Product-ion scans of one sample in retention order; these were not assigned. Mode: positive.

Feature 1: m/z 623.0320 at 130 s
| m/z | rel. int. |
|---|---|
| 154.996 | 63 |
| 180.972 | 77 |
| 205.049 | 57 |
| 207.986 | 70 |
| 223.977 | 63 |
| 229.174 | 63 |
| 245.989 | 92 |
| 259.145 | 86 |
| 290.917 | 55 |
| 291.945 | 52 |
| 337.037 | 52 |
| 339.724 | 69 |
| 360.257 | 84 |
| 370.845 | 52 |
| 374.455 | 69 |
| 394.973 | 51 |
| 455.077 | 51 |
| 464.874 | 54 |
| 475.994 | 67 |
| 479.046 | 66 |
| 481.067 | 76 |
| 485.012 | 70 |
| 494.005 | 100 |
| 496.735 | 72 |
| 539.998 | 71 |
| 558.027 | 58 |
| 599.603 | 52 |
| 623.030 | 83 |

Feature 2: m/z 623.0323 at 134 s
| m/z | rel. int. |
|---|---|
| 135.054 | 96 |
| 226.112 | 58 |
| 228.982 | 47 |
| 268.091 | 53 |
| 288.117 | 48 |
| 295.198 | 44 |
| 296.901 | 68 |
| 331.944 | 61 |
| 332.212 | 41 |
| 357.001 | 61 |
| 365.824 | 81 |
| 380.845 | 86 |
| 391.025 | 48 |
| 393.965 | 69 |
| 403.361 | 66 |
| 413.971 | 48 |
| 424.842 | 41 |
| 434.371 | 56 |
| 455.990 | 60 |
| 457.974 | 49 |
| 474.978 | 51 |
| 477.996 | 67 |
| 503.091 | 45 |
| 527.126 | 52 |
| 540.013 | 100 |
| 541.234 | 60 |
| 541.997 | 46 |
| 590.232 | 51 |

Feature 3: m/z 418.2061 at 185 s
| m/z | rel. int. |
|---|---|
| 86.100 | 15 |
| 97.928 | 12 |
| 110.074 | 11 |
| 120.080 | 100 |
| 127.049 | 11 |
| 130.096 | 11 |
| 149.024 | 12 |
| 152.981 | 11 |
| 169.095 | 22 |
| 175.119 | 19 |
| 201.124 | 14 |
| 205.001 | 12 |
| 211.105 | 14 |
| 213.175 | 16 |
| 214.987 | 12 |
| 229.180 | 11 |
| 255.193 | 12 |
| 274.910 | 13 |
| 286.141 | 12 |
| 299.142 | 13 |
| 323.652 | 12 |
| 329.103 | 12 |
| 348.155 | 12 |
| 365.121 | 14 |
| 374.232 | 13 |
| 375.229 | 12 |
| 380.152 | 12 |
| 402.168 | 12 |

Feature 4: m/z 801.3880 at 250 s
| m/z | rel. int. |
|---|---|
| 86.097 | 20 |
| 117.059 | 10 |
| 186.173 | 11 |
| 199.185 | 13 |
| 216.085 | 12 |
| 217.119 | 100 |
| 217.149 | 10 |
| 217.170 | 12 |
| 234.112 | 14 |
| 327.041 | 12 |
| 330.197 | 11 |
| 342.202 | 12 |
| 418.841 | 10 |
| 456.245 | 13 |
| 524.000 | 12 |
| 542.776 | 13 |
| 555.585 | 9 |
| 566.277 | 13 |
| 570.129 | 12 |
| 591.247 | 11 |
| 596.862 | 11 |
| 648.334 | 11 |
| 664.821 | 10 |
| 679.866 | 10 |
| 717.620 | 11 |
| 718.936 | 10 |
| 724.602 | 10 |
| 730.011 | 15 |

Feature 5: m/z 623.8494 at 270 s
| m/z | rel. int. |
|---|---|
| 101.071 | 11 |
| 244.909 | 13 |
| 272.175 | 30 |
| 297.100 | 15 |
| 300.166 | 19 |
| 300.197 | 15 |
| 302.171 | 12 |
| 313.119 | 15 |
| 325.228 | 13 |
| 347.203 | 12 |
| 353.924 | 11 |
| 365.140 | 11 |
| 395.159 | 12 |
| 413.255 | 15 |
| 419.003 | 13 |
| 435.084 | 12 |
| 439.007 | 14 |
| 457.812 | 13 |
| 471.226 | 15 |
| 471.286 | 11 |
| 484.859 | 12 |
| 485.157 | 12 |
| 500.957 | 12 |
| 509.985 | 12 |
| 544.244 | 13 |
| 568.976 | 13 |
| 622.030 | 100 |
| 622.282 | 13 |

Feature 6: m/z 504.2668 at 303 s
| m/z | rel. int. |
|---|---|
| 187.787 | 7 |
| 189.962 | 7 |
| 195.053 | 8 |
| 209.123 | 9 |
| 248.127 | 7 |
| 249.111 | 7 |
| 281.137 | 14 |
| 281.177 | 18 |
| 282.146 | 9 |
| 283.055 | 9 |
| 302.162 | 8 |
| 315.106 | 7 |
| 348.029 | 9 |
| 352.411 | 7 |
| 355.182 | 9 |
| 390.817 | 7 |
| 411.228 | 10 |
| 421.187 | 10 |
| 422.232 | 9 |
| 435.254 | 9 |
| 442.257 | 8 |
| 446.149 | 7 |
| 464.189 | 8 |
| 468.249 | 8 |
| 469.256 | 7 |
| 486.253 | 10 |
| 488.420 | 8 |
| 504.266 | 100 |

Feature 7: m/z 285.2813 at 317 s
| m/z | rel. int. |
|---|---|
| 89.040 | 23 |
| 94.975 | 12 |
| 106.067 | 22 |
| 109.098 | 13 |
| 120.092 | 16 |
| 130.063 | 11 |
| 132.964 | 16 |
| 133.065 | 12 |
| 144.082 | 11 |
| 145.048 | 15 |
| 147.068 | 15 |
| 158.061 | 23 |
| 159.069 | 61 |
| 160.074 | 11 |
| 172.076 | 20 |
| 175.063 | 27 |
| 178.104 | 14 |
| 184.078 | 24 |
| 185.084 | 12 |
| 186.089 | 12 |
| 198.092 | 32 |
| 199.099 | 12 |
| 221.072 | 14 |
| 226.068 | 12 |
| 229.069 | 13 |
| 245.108 | 15 |
| 270.184 | 100 |
| 271.094 | 13 |

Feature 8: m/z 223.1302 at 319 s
| m/z | rel. int. |
|---|---|
| 84.958 | 11 |
| 101.958 | 12 |
| 102.034 | 8 |
| 105.075 | 8 |
| 121.037 | 14 |
| 128.046 | 10 |
| 130.042 | 10 |
| 131.044 | 8 |
| 136.084 | 13 |
| 152.047 | 25 |
| 153.004 | 11 |
| 154.942 | 12 |
| 162.893 | 15 |
| 170.061 | 10 |
| 171.052 | 13 |
| 179.061 | 100 |
| 180.063 | 28 |
| 181.109 | 12 |
| 191.003 | 34 |
| 191.076 | 13 |
| 193.001 | 8 |
| 195.064 | 10 |
| 197.068 | 13 |
| 206.098 | 9 |
| 207.067 | 10 |
| 209.011 | 11 |
| 209.998 | 14 |
| 214.993 | 10 |

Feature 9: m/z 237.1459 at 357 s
| m/z | rel. int. |
|---|---|
| 91.054 | 9 |
| 104.046 | 10 |
| 109.034 | 7 |
| 126.045 | 7 |
| 136.927 | 9 |
| 139.054 | 7 |
| 152.044 | 7 |
| 161.094 | 7 |
| 165.043 | 9 |
| 167.067 | 11 |
| 168.079 | 10 |
| 179.059 | 10 |
| 179.092 | 8 |
| 180.069 | 30 |
| 181.018 | 8 |
| 185.877 | 10 |
| 189.069 | 8 |
| 192.066 | 8 |
| 193.076 | 76 |
| 194.085 | 100 |
| 194.174 | 7 |
| 194.248 | 8 |
| 195.095 | 7 |
| 197.071 | 7 |
| 198.076 | 7 |
| 207.056 | 17 |
| 222.087 | 8 |
| 226.079 | 10 |

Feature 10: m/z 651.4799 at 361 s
| m/z | rel. int. |
|---|---|
| 111.098 | 4 |
| 127.052 | 5 |
| 197.110 | 6 |
| 212.908 | 5 |
| 302.210 | 4 |
| 316.095 | 6 |
| 316.812 | 4 |
| 319.184 | 4 |
| 319.220 | 6 |
| 319.290 | 6 |
| 320.250 | 5 |
| 321.208 | 4 |
| 336.213 | 4 |
| 337.194 | 8 |
| 337.237 | 100 |
| 338.184 | 4 |
| 338.242 | 18 |
| 338.278 | 10 |
| 339.244 | 5 |
| 351.163 | 5 |
| 376.181 | 5 |
| 415.160 | 4 |
| 417.187 | 8 |
| 418.231 | 6 |
| 442.948 | 5 |
| 561.759 | 4 |
| 570.903 | 5 |
| 617.423 | 5 |

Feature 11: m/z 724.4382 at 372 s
| m/z | rel. int. |
|---|---|
| 80.944 | 10 |
| 143.117 | 10 |
| 167.139 | 12 |
| 286.819 | 14 |
| 308.186 | 11 |
| 313.315 | 11 |
| 314.150 | 19 |
| 329.165 | 11 |
| 347.173 | 14 |
| 353.173 | 10 |
| 367.911 | 11 |
| 409.274 | 13 |
| 413.492 | 12 |
| 435.324 | 15 |
| 437.068 | 12 |
| 437.195 | 100 |
| 437.291 | 16 |
| 438.192 | 46 |
| 438.290 | 15 |
| 450.184 | 11 |
| 453.165 | 21 |
| 491.812 | 13 |
| 492.955 | 13 |
| 537.195 | 12 |
| 539.021 | 11 |
| 575.070 | 15 |
| 604.970 | 14 |
| 683.311 | 11 |

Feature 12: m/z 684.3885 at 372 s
| m/z | rel. int. |
|---|---|
| 133.102 | 5 |
| 240.249 | 6 |
| 244.890 | 4 |
| 246.170 | 6 |
| 265.174 | 5 |
| 270.185 | 100 |
| 270.224 | 4 |
| 271.187 | 30 |
| 272.202 | 46 |
| 272.239 | 6 |
| 273.199 | 10 |
| 335.776 | 4 |
| 337.205 | 5 |
| 369.204 | 6 |
| 395.246 | 5 |
| 404.159 | 5 |
| 415.199 | 5 |
| 437.196 | 14 |
| 438.198 | 10 |
| 440.862 | 5 |
| 456.499 | 6 |
| 487.133 | 5 |
| 518.115 | 5 |
| 531.516 | 5 |
| 536.850 | 5 |
| 550.103 | 5 |
| 571.149 | 5 |
| 667.837 | 5 |

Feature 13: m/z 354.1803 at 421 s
| m/z | rel. int. |
|---|---|
| 77.063 | 13 |
| 95.083 | 12 |
| 97.047 | 12 |
| 99.077 | 13 |
| 109.098 | 19 |
| 111.119 | 13 |
| 130.049 | 13 |
| 135.088 | 12 |
| 137.094 | 13 |
| 140.106 | 14 |
| 152.159 | 15 |
| 170.149 | 13 |
| 176.075 | 13 |
| 182.129 | 15 |
| 183.101 | 18 |
| 221.095 | 12 |
| 224.147 | 12 |
| 230.137 | 16 |
| 240.154 | 11 |
| 242.136 | 12 |
| 245.100 | 12 |
| 279.235 | 13 |
| 298.094 | 12 |
| 313.221 | 12 |
| 319.230 | 12 |
| 324.325 | 12 |
| 336.326 | 100 |
| 337.333 | 26 |

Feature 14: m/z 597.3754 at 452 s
| m/z | rel. int. |
|---|---|
| 125.098 | 3 |
| 167.216 | 3 |
| 196.053 | 4 |
| 200.999 | 4 |
| 251.107 | 3 |
| 279.159 | 3 |
| 299.056 | 4 |
| 301.140 | 27 |
| 302.141 | 4 |
| 303.233 | 4 |
| 317.114 | 4 |
| 317.139 | 4 |
| 317.205 | 4 |
| 318.135 | 5 |
| 318.701 | 5 |
| 319.225 | 100 |
| 320.227 | 27 |
| 320.324 | 4 |
| 321.203 | 10 |
| 321.240 | 15 |
| 322.248 | 7 |
| 322.338 | 4 |
| 331.227 | 4 |
| 335.758 | 4 |
| 359.718 | 4 |
| 468.219 | 3 |
| 595.380 | 16 |
| 595.461 | 4 |

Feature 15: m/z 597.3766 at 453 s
| m/z | rel. int. |
|---|---|
| 89.060 | 14 |
| 109.100 | 13 |
| 133.088 | 12 |
| 196.878 | 12 |
| 203.022 | 11 |
| 225.058 | 12 |
| 243.114 | 12 |
| 272.146 | 11 |
| 283.212 | 11 |
| 288.967 | 11 |
| 293.207 | 17 |
| 301.141 | 23 |
| 305.209 | 14 |
| 316.243 | 13 |
| 317.112 | 22 |
| 317.206 | 19 |
| 319.225 | 100 |
| 319.286 | 17 |
| 320.230 | 17 |
| 321.239 | 31 |
| 322.206 | 13 |
| 322.239 | 11 |
| 323.243 | 13 |
| 341.225 | 14 |
| 345.239 | 11 |
| 347.243 | 12 |
| 375.241 | 14 |
| 595.387 | 23 |

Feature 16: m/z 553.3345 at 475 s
| m/z | rel. int. |
|---|---|
| 121.067 | 15 |
| 163.113 | 10 |
| 169.048 | 11 |
| 181.149 | 10 |
| 185.135 | 9 |
| 187.058 | 16 |
| 211.129 | 40 |
| 211.174 | 12 |
| 225.118 | 9 |
| 227.172 | 12 |
| 254.251 | 12 |
| 277.212 | 9 |
| 279.122 | 10 |
| 294.215 | 9 |
| 314.143 | 9 |
| 337.194 | 9 |
| 355.223 | 14 |
| 357.194 | 33 |
| 358.197 | 16 |
| 407.282 | 26 |
| 408.280 | 29 |
| 447.275 | 9 |
| 449.135 | 9 |
| 461.136 | 9 |
| 473.347 | 10 |
| 521.078 | 10 |
| 551.624 | 9 |
| 553.332 | 100 |

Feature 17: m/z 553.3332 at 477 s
| m/z | rel. int. |
|---|---|
| 90.073 | 9 |
| 113.106 | 11 |
| 137.129 | 10 |
| 169.047 | 9 |
| 177.107 | 9 |
| 180.892 | 10 |
| 187.062 | 9 |
| 189.080 | 12 |
| 211.130 | 43 |
| 219.104 | 10 |
| 266.116 | 9 |
| 267.194 | 10 |
| 269.023 | 8 |
| 287.085 | 14 |
| 321.245 | 14 |
| 335.215 | 10 |
| 342.860 | 10 |
| 345.172 | 9 |
| 357.188 | 24 |
| 358.192 | 13 |
| 363.270 | 9 |
| 390.769 | 11 |
| 407.275 | 40 |
| 408.283 | 11 |
| 420.974 | 9 |
| 479.290 | 10 |
| 508.186 | 13 |
| 553.335 | 100 |

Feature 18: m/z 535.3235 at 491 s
| m/z | rel. int. |
|---|---|
| 89.062 | 13 |
| 123.116 | 14 |
| 164.921 | 12 |
| 173.047 | 13 |
| 184.068 | 12 |
| 203.118 | 12 |
| 212.071 | 14 |
| 231.101 | 17 |
| 235.131 | 23 |
| 239.120 | 13 |
| 251.160 | 15 |
| 255.173 | 14 |
| 264.270 | 14 |
| 275.167 | 12 |
| 287.108 | 15 |
| 294.174 | 14 |
| 300.315 | 12 |
| 306.259 | 12 |
| 307.226 | 20 |
| 313.213 | 14 |
| 319.240 | 14 |
| 335.265 | 13 |
| 356.238 | 12 |
| 368.219 | 12 |
| 388.180 | 15 |
| 445.305 | 12 |
| 532.388 | 12 |
| 535.326 | 100 |

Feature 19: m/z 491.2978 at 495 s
| m/z | rel. int. |
|---|---|
| 95.087 | 18 |
| 106.063 | 13 |
| 147.118 | 14 |
| 172.080 | 12 |
| 178.135 | 10 |
| 207.130 | 11 |
| 208.146 | 10 |
| 211.990 | 11 |
| 251.198 | 12 |
| 254.070 | 10 |
| 263.925 | 12 |
| 268.189 | 10 |
| 271.153 | 12 |
| 277.209 | 9 |
| 293.213 | 11 |
| 297.281 | 10 |
| 341.129 | 10 |
| 351.255 | 17 |
| 365.167 | 9 |
| 379.325 | 10 |
| 393.789 | 9 |
| 413.329 | 26 |
| 419.284 | 12 |
| 437.238 | 9 |
| 450.961 | 9 |
| 489.281 | 15 |
| 489.342 | 12 |
| 491.299 | 100 |

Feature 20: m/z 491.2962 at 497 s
| m/z | rel. int. |
|---|---|
| 140.068 | 19 |
| 146.069 | 16 |
| 167.203 | 19 |
| 191.144 | 18 |
| 193.050 | 20 |
| 221.192 | 21 |
| 223.813 | 16 |
| 235.095 | 23 |
| 237.196 | 20 |
| 277.225 | 20 |
| 290.144 | 16 |
| 291.059 | 24 |
| 295.143 | 19 |
| 328.227 | 23 |
| 330.131 | 17 |
| 349.164 | 16 |
| 379.329 | 16 |
| 384.090 | 19 |
| 391.366 | 16 |
| 405.262 | 18 |
| 407.310 | 18 |
| 413.325 | 40 |
| 413.426 | 18 |
| 414.142 | 16 |
| 414.325 | 38 |
| 417.190 | 19 |
| 445.313 | 16 |
| 491.295 | 100 |

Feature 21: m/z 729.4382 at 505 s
| m/z | rel. int. |
|---|---|
| 123.116 | 7 |
| 133.926 | 8 |
| 168.065 | 11 |
| 171.135 | 9 |
| 184.074 | 48 |
| 185.078 | 7 |
| 199.178 | 8 |
| 239.159 | 8 |
| 247.175 | 7 |
| 275.124 | 7 |
| 276.098 | 9 |
| 289.045 | 9 |
| 303.146 | 8 |
| 314.922 | 9 |
| 315.109 | 12 |
| 347.251 | 11 |
| 355.803 | 7 |
| 373.243 | 11 |
| 378.333 | 17 |
| 380.290 | 8 |
| 417.783 | 8 |
| 437.330 | 13 |
| 438.335 | 8 |
| 447.312 | 8 |
| 583.380 | 15 |
| 584.380 | 8 |
| 591.535 | 8 |
| 729.439 | 100 |

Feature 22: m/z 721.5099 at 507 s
| m/z | rel. int. |
|---|---|
| 145.057 | 14 |
| 153.131 | 12 |
| 181.159 | 30 |
| 184.077 | 32 |
| 185.071 | 26 |
| 191.191 | 16 |
| 199.169 | 16 |
| 201.078 | 12 |
| 208.175 | 13 |
| 243.207 | 12 |
| 261.162 | 12 |
| 271.169 | 14 |
| 314.065 | 12 |
| 326.117 | 12 |
| 350.268 | 14 |
| 373.241 | 12 |
| 390.307 | 13 |
| 391.284 | 12 |
| 392.319 | 12 |
| 393.269 | 12 |
| 394.266 | 13 |
| 397.370 | 12 |
| 435.316 | 13 |
| 451.264 | 12 |
| 454.267 | 13 |
| 578.524 | 16 |
| 698.267 | 16 |
| 721.504 | 100 |

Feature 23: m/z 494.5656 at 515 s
| m/z | rel. int. |
|---|---|
| 95.083 | 6 |
| 123.044 | 9 |
| 164.936 | 7 |
| 165.089 | 6 |
| 178.988 | 6 |
| 179.041 | 8 |
| 184.071 | 7 |
| 185.081 | 7 |
| 209.192 | 7 |
| 229.102 | 8 |
| 229.165 | 9 |
| 242.290 | 6 |
| 242.909 | 6 |
| 259.869 | 6 |
| 268.301 | 7 |
| 270.309 | 5 |
| 302.140 | 6 |
| 360.793 | 6 |
| 383.752 | 6 |
| 404.307 | 7 |
| 420.832 | 6 |
| 447.275 | 7 |
| 456.083 | 6 |
| 457.855 | 6 |
| 476.526 | 6 |
| 479.324 | 7 |
| 492.328 | 6 |
| 494.568 | 100 |

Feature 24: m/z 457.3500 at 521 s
| m/z | rel. int. |
|---|---|
| 60.960 | 7 |
| 95.085 | 7 |
| 101.075 | 10 |
| 148.087 | 8 |
| 158.964 | 7 |
| 198.068 | 7 |
| 209.132 | 6 |
| 225.160 | 6 |
| 237.218 | 7 |
| 265.209 | 8 |
| 265.261 | 6 |
| 269.085 | 9 |
| 271.238 | 6 |
| 277.183 | 8 |
| 290.724 | 8 |
| 319.109 | 6 |
| 321.236 | 6 |
| 330.233 | 9 |
| 356.003 | 6 |
| 369.369 | 7 |
| 386.799 | 7 |
| 399.255 | 7 |
| 399.283 | 7 |
| 416.160 | 6 |
| 441.338 | 6 |
| 455.351 | 6 |
| 455.503 | 15 |
| 457.351 | 100 |

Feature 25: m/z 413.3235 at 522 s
| m/z | rel. int. |
|---|---|
| 95.089 | 19 |
| 97.100 | 9 |
| 101.071 | 9 |
| 121.102 | 9 |
| 148.082 | 9 |
| 151.126 | 8 |
| 153.057 | 7 |
| 159.124 | 9 |
| 161.131 | 9 |
| 175.149 | 9 |
| 177.126 | 8 |
| 181.173 | 8 |
| 184.076 | 8 |
| 196.134 | 8 |
| 197.065 | 10 |
| 199.029 | 7 |
| 217.202 | 7 |
| 240.283 | 11 |
| 242.275 | 10 |
| 259.062 | 8 |
| 266.269 | 7 |
| 296.901 | 8 |
| 312.191 | 8 |
| 359.284 | 10 |
| 371.235 | 7 |
| 375.194 | 10 |
| 411.251 | 13 |
| 413.322 | 100 |

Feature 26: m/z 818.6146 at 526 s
| m/z | rel. int. |
|---|---|
| 91.052 | 7 |
| 104.105 | 7 |
| 113.150 | 7 |
| 123.117 | 7 |
| 133.087 | 21 |
| 134.093 | 12 |
| 177.112 | 11 |
| 183.866 | 7 |
| 184.074 | 100 |
| 185.081 | 7 |
| 186.083 | 7 |
| 202.035 | 7 |
| 221.148 | 10 |
| 224.016 | 7 |
| 274.094 | 8 |
| 307.195 | 7 |
| 336.300 | 6 |
| 352.280 | 8 |
| 366.303 | 8 |
| 408.294 | 6 |
| 413.035 | 7 |
| 479.355 | 6 |
| 562.517 | 7 |
| 630.557 | 6 |
| 778.142 | 7 |
| 802.614 | 7 |
| 816.705 | 9 |
| 818.611 | 11 |

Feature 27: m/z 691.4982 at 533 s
| m/z | rel. int. |
|---|---|
| 122.102 | 5 |
| 205.130 | 5 |
| 214.096 | 5 |
| 237.120 | 5 |
| 237.163 | 4 |
| 251.180 | 5 |
| 282.290 | 5 |
| 319.223 | 4 |
| 321.247 | 5 |
| 324.669 | 4 |
| 335.217 | 6 |
| 347.048 | 5 |
| 350.266 | 5 |
| 353.278 | 5 |
| 363.161 | 5 |
| 363.282 | 4 |
| 376.296 | 6 |
| 377.303 | 5 |
| 378.278 | 6 |
| 380.275 | 5 |
| 390.297 | 6 |
| 391.268 | 5 |
| 391.328 | 5 |
| 396.223 | 4 |
| 531.283 | 5 |
| 549.483 | 12 |
| 550.487 | 5 |
| 691.496 | 100 |

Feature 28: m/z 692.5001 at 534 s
| m/z | rel. int. |
|---|---|
| 123.123 | 21 |
| 125.125 | 15 |
| 134.089 | 14 |
| 143.987 | 16 |
| 184.074 | 31 |
| 206.110 | 14 |
| 253.918 | 19 |
| 260.158 | 13 |
| 293.202 | 14 |
| 317.280 | 16 |
| 321.240 | 16 |
| 324.798 | 14 |
| 347.273 | 15 |
| 367.260 | 14 |
| 377.264 | 18 |
| 377.298 | 23 |
| 379.265 | 27 |
| 479.238 | 14 |
| 522.704 | 15 |
| 527.277 | 14 |
| 549.484 | 47 |
| 549.595 | 21 |
| 550.485 | 31 |
| 551.505 | 18 |
| 569.631 | 20 |
| 630.466 | 14 |
| 690.830 | 15 |
| 692.504 | 100 |

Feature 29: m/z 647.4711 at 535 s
| m/z | rel. int. |
|---|---|
| 117.087 | 9 |
| 184.085 | 9 |
| 225.077 | 10 |
| 253.095 | 10 |
| 284.129 | 8 |
| 297.223 | 9 |
| 315.847 | 11 |
| 320.129 | 8 |
| 329.237 | 12 |
| 333.277 | 9 |
| 334.294 | 10 |
| 335.220 | 12 |
| 336.219 | 9 |
| 343.167 | 8 |
| 348.308 | 9 |
| 351.181 | 10 |
| 358.942 | 8 |
| 365.274 | 10 |
| 375.282 | 15 |
| 389.262 | 9 |
| 394.085 | 8 |
| 416.943 | 10 |
| 491.321 | 9 |
| 556.303 | 11 |
| 591.658 | 14 |
| 627.520 | 9 |
| 645.493 | 10 |
| 647.475 | 100 |

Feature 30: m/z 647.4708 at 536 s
| m/z | rel. int. |
|---|---|
| 171.141 | 9 |
| 184.077 | 9 |
| 239.154 | 9 |
| 264.267 | 9 |
| 290.152 | 10 |
| 293.214 | 11 |
| 295.103 | 9 |
| 307.178 | 10 |
| 316.180 | 9 |
| 323.145 | 9 |
| 324.182 | 9 |
| 331.224 | 9 |
| 333.273 | 11 |
| 335.249 | 12 |
| 339.297 | 10 |
| 345.243 | 9 |
| 351.178 | 9 |
| 351.256 | 13 |
| 365.232 | 9 |
| 365.260 | 9 |
| 378.312 | 9 |
| 391.253 | 9 |
| 391.281 | 15 |
| 406.273 | 9 |
| 530.166 | 10 |
| 612.297 | 8 |
| 634.861 | 10 |
| 647.471 | 100 |

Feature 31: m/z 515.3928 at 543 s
| m/z | rel. int. |
|---|---|
| 109.100 | 18 |
| 153.122 | 16 |
| 184.973 | 21 |
| 185.236 | 16 |
| 189.004 | 16 |
| 214.190 | 14 |
| 214.254 | 17 |
| 214.900 | 16 |
| 216.945 | 15 |
| 220.142 | 19 |
| 223.074 | 17 |
| 223.095 | 15 |
| 229.112 | 16 |
| 265.261 | 15 |
| 269.229 | 16 |
| 275.130 | 19 |
| 275.168 | 16 |
| 301.129 | 14 |
| 302.148 | 16 |
| 312.992 | 14 |
| 332.249 | 19 |
| 337.118 | 14 |
| 349.228 | 20 |
| 399.280 | 16 |
| 469.399 | 15 |
| 477.330 | 17 |
| 513.356 | 18 |
| 515.397 | 100 |

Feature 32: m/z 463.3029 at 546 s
| m/z | rel. int. |
|---|---|
| 86.062 | 17 |
| 89.062 | 14 |
| 111.079 | 15 |
| 140.068 | 15 |
| 164.097 | 16 |
| 164.115 | 15 |
| 177.118 | 13 |
| 233.155 | 17 |
| 241.048 | 13 |
| 266.986 | 16 |
| 267.212 | 17 |
| 268.176 | 18 |
| 272.700 | 15 |
| 276.819 | 14 |
| 303.271 | 14 |
| 333.169 | 13 |
| 351.179 | 27 |
| 415.300 | 14 |
| 417.263 | 16 |
| 417.324 | 17 |
| 418.202 | 14 |
| 419.093 | 14 |
| 420.265 | 14 |
| 421.285 | 14 |
| 460.342 | 16 |
| 461.321 | 13 |
| 461.367 | 13 |
| 463.303 | 100 |

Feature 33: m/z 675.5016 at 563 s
| m/z | rel. int. |
|---|---|
| 101.071 | 13 |
| 125.074 | 14 |
| 193.192 | 15 |
| 194.035 | 12 |
| 204.075 | 12 |
| 209.011 | 13 |
| 221.175 | 14 |
| 245.139 | 15 |
| 264.792 | 16 |
| 267.126 | 14 |
| 291.233 | 12 |
| 293.129 | 15 |
| 321.247 | 13 |
| 322.242 | 12 |
| 323.249 | 16 |
| 327.188 | 13 |
| 328.232 | 13 |
| 347.295 | 14 |
| 349.260 | 22 |
| 349.282 | 15 |
| 350.271 | 24 |
| 361.303 | 16 |
| 377.250 | 14 |
| 387.222 | 13 |
| 395.993 | 13 |
| 450.147 | 13 |
| 522.595 | 13 |
| 675.504 | 100 |

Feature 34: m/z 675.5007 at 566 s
| m/z | rel. int. |
|---|---|
| 86.099 | 11 |
| 151.150 | 12 |
| 177.126 | 11 |
| 226.142 | 10 |
| 227.043 | 9 |
| 231.119 | 11 |
| 237.098 | 12 |
| 264.264 | 9 |
| 281.134 | 10 |
| 294.218 | 10 |
| 319.217 | 9 |
| 323.159 | 9 |
| 327.159 | 9 |
| 333.238 | 10 |
| 348.307 | 10 |
| 349.242 | 13 |
| 365.258 | 9 |
| 379.214 | 9 |
| 391.276 | 9 |
| 405.328 | 9 |
| 419.389 | 9 |
| 427.323 | 9 |
| 434.971 | 12 |
| 440.327 | 11 |
| 448.355 | 11 |
| 461.212 | 11 |
| 673.491 | 10 |
| 675.498 | 100 |

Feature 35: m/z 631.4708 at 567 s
| m/z | rel. int. |
|---|---|
| 108.083 | 9 |
| 145.064 | 10 |
| 167.043 | 9 |
| 183.142 | 10 |
| 203.135 | 9 |
| 245.114 | 9 |
| 273.035 | 9 |
| 274.169 | 8 |
| 279.157 | 9 |
| 282.128 | 10 |
| 290.842 | 9 |
| 303.153 | 9 |
| 307.181 | 8 |
| 308.192 | 9 |
| 320.229 | 12 |
| 335.207 | 11 |
| 347.250 | 9 |
| 355.203 | 10 |
| 365.160 | 9 |
| 390.093 | 9 |
| 391.327 | 12 |
| 420.171 | 12 |
| 463.323 | 8 |
| 466.078 | 9 |
| 471.359 | 9 |
| 568.179 | 10 |
| 629.417 | 17 |
| 631.472 | 100 |

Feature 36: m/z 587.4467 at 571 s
| m/z | rel. int. |
|---|---|
| 87.042 | 20 |
| 123.119 | 30 |
| 137.138 | 31 |
| 161.137 | 22 |
| 174.120 | 20 |
| 195.066 | 18 |
| 227.196 | 43 |
| 238.110 | 34 |
| 256.267 | 18 |
| 260.164 | 25 |
| 280.199 | 20 |
| 281.171 | 21 |
| 291.266 | 17 |
| 301.215 | 23 |
| 311.155 | 17 |
| 311.292 | 20 |
| 311.317 | 18 |
| 313.291 | 18 |
| 326.218 | 17 |
| 334.658 | 19 |
| 350.261 | 19 |
| 377.242 | 21 |
| 380.433 | 19 |
| 412.962 | 19 |
| 432.323 | 18 |
| 469.411 | 19 |
| 585.318 | 22 |
| 587.448 | 100 |

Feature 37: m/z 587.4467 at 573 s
| m/z | rel. int. |
|---|---|
| 97.096 | 13 |
| 117.072 | 9 |
| 124.084 | 8 |
| 137.094 | 9 |
| 184.084 | 10 |
| 185.089 | 10 |
| 191.089 | 11 |
| 206.144 | 11 |
| 207.124 | 10 |
| 212.108 | 11 |
| 220.115 | 9 |
| 245.070 | 9 |
| 252.157 | 8 |
| 272.152 | 9 |
| 302.161 | 8 |
| 311.148 | 8 |
| 317.793 | 9 |
| 331.057 | 9 |
| 337.183 | 12 |
| 349.272 | 10 |
| 361.308 | 9 |
| 370.098 | 8 |
| 378.006 | 12 |
| 383.281 | 9 |
| 545.394 | 8 |
| 575.518 | 9 |
| 585.486 | 10 |
| 587.449 | 100 |

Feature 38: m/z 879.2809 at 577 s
| m/z | rel. int. |
|---|---|
| 102.064 | 3 |
| 164.018 | 3 |
| 166.107 | 3 |
| 172.122 | 4 |
| 231.101 | 3 |
| 249.990 | 3 |
| 268.012 | 6 |
| 268.994 | 3 |
| 284.004 | 8 |
| 305.984 | 6 |
| 306.986 | 4 |
| 331.368 | 3 |
| 374.021 | 3 |
| 382.091 | 3 |
| 424.141 | 3 |
| 471.105 | 100 |
| 471.176 | 4 |
| 472.109 | 19 |
| 473.102 | 39 |
| 473.179 | 3 |
| 473.211 | 5 |
| 474.103 | 11 |
| 475.104 | 5 |
| 549.502 | 3 |
| 577.528 | 5 |
| 686.437 | 3 |
| 690.630 | 3 |
| 761.480 | 3 |

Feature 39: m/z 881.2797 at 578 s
| m/z | rel. int. |
|---|---|
| 128.144 | 5 |
| 166.007 | 4 |
| 169.066 | 4 |
| 172.119 | 8 |
| 206.112 | 5 |
| 285.001 | 4 |
| 305.883 | 5 |
| 305.981 | 15 |
| 322.008 | 4 |
| 352.314 | 5 |
| 415.884 | 5 |
| 423.809 | 5 |
| 426.420 | 5 |
| 444.496 | 4 |
| 452.173 | 4 |
| 471.106 | 100 |
| 472.106 | 31 |
| 473.101 | 74 |
| 474.103 | 23 |
| 475.099 | 13 |
| 476.107 | 6 |
| 487.353 | 4 |
| 565.236 | 4 |
| 587.521 | 4 |
| 628.535 | 4 |
| 696.493 | 5 |
| 738.493 | 5 |
| 878.597 | 4 |

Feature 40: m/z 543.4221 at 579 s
| m/z | rel. int. |
|---|---|
| 101.071 | 12 |
| 107.085 | 12 |
| 119.083 | 15 |
| 123.121 | 12 |
| 156.072 | 13 |
| 156.990 | 13 |
| 167.072 | 13 |
| 180.076 | 13 |
| 185.079 | 16 |
| 202.038 | 16 |
| 221.157 | 12 |
| 222.110 | 15 |
| 233.118 | 15 |
| 234.087 | 15 |
| 236.172 | 14 |
| 248.095 | 13 |
| 264.210 | 14 |
| 264.267 | 13 |
| 273.180 | 16 |
| 314.217 | 19 |
| 323.120 | 12 |
| 325.167 | 12 |
| 366.186 | 13 |
| 370.265 | 15 |
| 433.324 | 12 |
| 434.255 | 16 |
| 482.381 | 21 |
| 543.419 | 100 |

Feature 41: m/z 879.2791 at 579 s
| m/z | rel. int. |
|---|---|
| 104.109 | 8 |
| 135.116 | 8 |
| 253.779 | 7 |
| 268.004 | 14 |
| 283.999 | 12 |
| 303.988 | 13 |
| 305.985 | 22 |
| 310.311 | 7 |
| 319.208 | 7 |
| 339.175 | 7 |
| 353.072 | 7 |
| 368.283 | 8 |
| 401.339 | 7 |
| 439.369 | 8 |
| 471.106 | 100 |
| 471.187 | 8 |
| 472.106 | 23 |
| 473.101 | 46 |
| 474.103 | 8 |
| 475.107 | 11 |
| 501.291 | 7 |
| 505.841 | 7 |
| 527.303 | 10 |
| 537.490 | 7 |
| 581.239 | 7 |
| 675.326 | 7 |
| 687.370 | 8 |
| 694.376 | 7 |

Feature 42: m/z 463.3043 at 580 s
| m/z | rel. int. |
|---|---|
| 65.944 | 19 |
| 111.071 | 19 |
| 124.087 | 33 |
| 127.072 | 28 |
| 151.072 | 20 |
| 154.065 | 26 |
| 162.102 | 26 |
| 166.166 | 22 |
| 185.076 | 23 |
| 185.227 | 21 |
| 201.126 | 20 |
| 237.148 | 23 |
| 242.295 | 27 |
| 243.145 | 20 |
| 305.220 | 27 |
| 315.197 | 18 |
| 335.215 | 20 |
| 351.173 | 47 |
| 361.291 | 21 |
| 370.298 | 18 |
| 375.323 | 18 |
| 399.339 | 26 |
| 407.258 | 19 |
| 411.223 | 24 |
| 415.321 | 29 |
| 461.357 | 35 |
| 461.393 | 19 |
| 463.309 | 100 |

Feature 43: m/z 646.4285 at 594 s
| m/z | rel. int. |
|---|---|
| 98.074 | 12 |
| 171.018 | 14 |
| 172.033 | 11 |
| 179.067 | 11 |
| 189.124 | 12 |
| 262.145 | 18 |
| 280.154 | 22 |
| 289.106 | 11 |
| 289.204 | 12 |
| 293.169 | 11 |
| 300.136 | 13 |
| 305.170 | 11 |
| 306.196 | 11 |
| 319.212 | 11 |
| 347.176 | 11 |
| 352.124 | 11 |
| 393.158 | 11 |
| 393.335 | 12 |
| 403.352 | 12 |
| 472.356 | 10 |
| 526.380 | 13 |
| 534.303 | 13 |
| 584.394 | 19 |
| 586.411 | 32 |
| 590.407 | 16 |
| 641.951 | 11 |
| 643.441 | 15 |
| 646.428 | 100 |

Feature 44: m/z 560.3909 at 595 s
| m/z | rel. int. |
|---|---|
| 109.100 | 12 |
| 125.084 | 13 |
| 163.113 | 20 |
| 175.147 | 12 |
| 190.121 | 13 |
| 192.132 | 13 |
| 197.078 | 46 |
| 208.140 | 13 |
| 221.186 | 13 |
| 236.130 | 21 |
| 254.137 | 30 |
| 282.219 | 12 |
| 319.226 | 14 |
| 386.234 | 18 |
| 387.248 | 14 |
| 388.246 | 23 |
| 389.240 | 13 |
| 432.054 | 13 |
| 443.340 | 18 |
| 447.247 | 12 |
| 452.262 | 14 |
| 500.373 | 25 |
| 501.373 | 33 |
| 503.330 | 12 |
| 544.573 | 16 |
| 558.374 | 15 |
| 558.431 | 13 |
| 560.391 | 100 |

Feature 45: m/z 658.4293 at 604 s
| m/z | rel. int. |
|---|---|
| 50.055 | 9 |
| 95.085 | 8 |
| 121.107 | 10 |
| 133.104 | 7 |
| 168.086 | 8 |
| 195.125 | 7 |
| 205.112 | 7 |
| 231.116 | 7 |
| 251.088 | 12 |
| 255.063 | 8 |
| 264.048 | 7 |
| 274.143 | 13 |
| 292.155 | 23 |
| 310.168 | 7 |
| 391.289 | 12 |
| 393.209 | 8 |
| 413.268 | 14 |
| 486.277 | 14 |
| 487.293 | 11 |
| 510.128 | 7 |
| 520.402 | 8 |
| 538.388 | 9 |
| 546.296 | 13 |
| 585.335 | 7 |
| 598.404 | 11 |
| 599.420 | 12 |
| 656.514 | 9 |
| 658.427 | 100 |

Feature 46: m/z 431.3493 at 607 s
| m/z | rel. int. |
|---|---|
| 94.039 | 58 |
| 98.098 | 43 |
| 100.112 | 62 |
| 113.095 | 51 |
| 123.084 | 43 |
| 137.099 | 57 |
| 174.118 | 48 |
| 179.001 | 57 |
| 195.064 | 46 |
| 204.117 | 45 |
| 210.995 | 50 |
| 221.122 | 53 |
| 229.002 | 53 |
| 229.111 | 59 |
| 264.136 | 43 |
| 283.265 | 55 |
| 292.214 | 45 |
| 325.330 | 45 |
| 373.314 | 62 |
| 383.296 | 46 |
| 386.475 | 47 |
| 395.329 | 44 |
| 415.114 | 71 |
| 415.145 | 66 |
| 416.156 | 60 |
| 429.331 | 83 |
| 429.411 | 52 |
| 431.353 | 100 |

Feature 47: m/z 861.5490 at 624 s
| m/z | rel. int. |
|---|---|
| 149.060 | 9 |
| 219.175 | 9 |
| 323.188 | 9 |
| 415.175 | 76 |
| 416.178 | 25 |
| 471.237 | 100 |
| 472.240 | 20 |
| 474.159 | 9 |
| 490.336 | 9 |
| 521.908 | 9 |
| 527.300 | 97 |
| 528.304 | 56 |
| 528.394 | 10 |
| 529.304 | 26 |
| 529.336 | 9 |
| 563.225 | 20 |
| 581.235 | 68 |
| 582.241 | 26 |
| 583.358 | 9 |
| 619.287 | 29 |
| 620.301 | 15 |
| 637.302 | 32 |
| 638.300 | 21 |
| 675.348 | 36 |
| 676.360 | 14 |
| 694.360 | 9 |
| 731.411 | 27 |
| 732.415 | 11 |

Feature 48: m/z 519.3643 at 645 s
| m/z | rel. int. |
|---|---|
| 101.069 | 80 |
| 124.087 | 37 |
| 125.090 | 26 |
| 127.076 | 26 |
| 188.908 | 26 |
| 202.193 | 26 |
| 229.135 | 26 |
| 245.120 | 26 |
| 249.082 | 27 |
| 270.314 | 45 |
| 282.286 | 25 |
| 285.252 | 26 |
| 331.337 | 26 |
| 407.240 | 46 |
| 408.262 | 40 |
| 434.193 | 29 |
| 447.380 | 25 |
| 456.346 | 26 |
| 471.174 | 29 |
| 471.410 | 29 |
| 471.467 | 27 |
| 473.424 | 31 |
| 475.412 | 27 |
| 480.514 | 63 |
| 481.519 | 43 |
| 503.309 | 27 |
| 517.411 | 68 |
| 519.363 | 100 |

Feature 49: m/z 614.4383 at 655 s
| m/z | rel. int. |
|---|---|
| 96.920 | 10 |
| 118.087 | 10 |
| 124.087 | 16 |
| 132.106 | 10 |
| 201.078 | 11 |
| 225.130 | 10 |
| 227.089 | 10 |
| 229.114 | 10 |
| 251.135 | 11 |
| 260.177 | 11 |
| 277.213 | 11 |
| 292.037 | 10 |
| 293.067 | 9 |
| 293.210 | 9 |
| 303.181 | 12 |
| 309.115 | 10 |
| 328.203 | 10 |
| 345.165 | 12 |
| 391.184 | 10 |
| 392.288 | 10 |
| 433.324 | 11 |
| 502.312 | 19 |
| 503.318 | 34 |
| 504.295 | 13 |
| 522.422 | 11 |
| 612.483 | 10 |
| 612.515 | 12 |
| 614.440 | 100 |

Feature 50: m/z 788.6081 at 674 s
| m/z | rel. int. |
|---|---|
| 86.097 | 15 |
| 117.089 | 9 |
| 140.078 | 9 |
| 167.070 | 9 |
| 177.116 | 9 |
| 184.074 | 100 |
| 185.072 | 17 |
| 185.114 | 9 |
| 186.081 | 9 |
| 258.145 | 9 |
| 264.941 | 8 |
| 376.112 | 10 |
| 377.157 | 9 |
| 461.862 | 8 |
| 475.365 | 12 |
| 487.173 | 9 |
| 492.285 | 9 |
| 503.359 | 9 |
| 504.345 | 9 |
| 535.391 | 10 |
| 575.510 | 9 |
| 605.557 | 12 |
| 619.532 | 12 |
| 732.941 | 9 |
| 733.528 | 9 |
| 752.491 | 11 |
| 786.617 | 12 |
| 788.607 | 26 |

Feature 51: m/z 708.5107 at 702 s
| m/z | rel. int. |
|---|---|
| 95.085 | 14 |
| 113.136 | 15 |
| 135.119 | 17 |
| 149.092 | 16 |
| 158.849 | 16 |
| 203.144 | 15 |
| 239.234 | 15 |
| 245.108 | 19 |
| 247.251 | 15 |
| 335.263 | 14 |
| 359.258 | 15 |
| 369.839 | 14 |
| 440.199 | 18 |
| 495.259 | 40 |
| 496.261 | 16 |
| 516.867 | 14 |
| 539.315 | 14 |
| 551.332 | 100 |
| 552.337 | 28 |
| 563.498 | 16 |
| 564.510 | 37 |
| 565.506 | 16 |
| 607.393 | 44 |
| 608.388 | 21 |
| 649.472 | 15 |
| 663.457 | 50 |
| 664.453 | 47 |
| 706.479 | 16 |

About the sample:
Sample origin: Pseudomonas aeruginosa
Acquired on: maXis
Study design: Pseudomonas aeruginosa strains were grown as cultures with or without bicarbonate, and the agar medium was sampled at positions through its depth and width (3D sectioning) for metabolomics. The design compares several strains (PAO1, PA14, and two cystic fibrosis isolates) with and without bicarbonate, along with medium controls.
Run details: strain: PACF08; treatment: bicarbonate
Data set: Bicarbonate and Pseudomonas 3D
MassIVE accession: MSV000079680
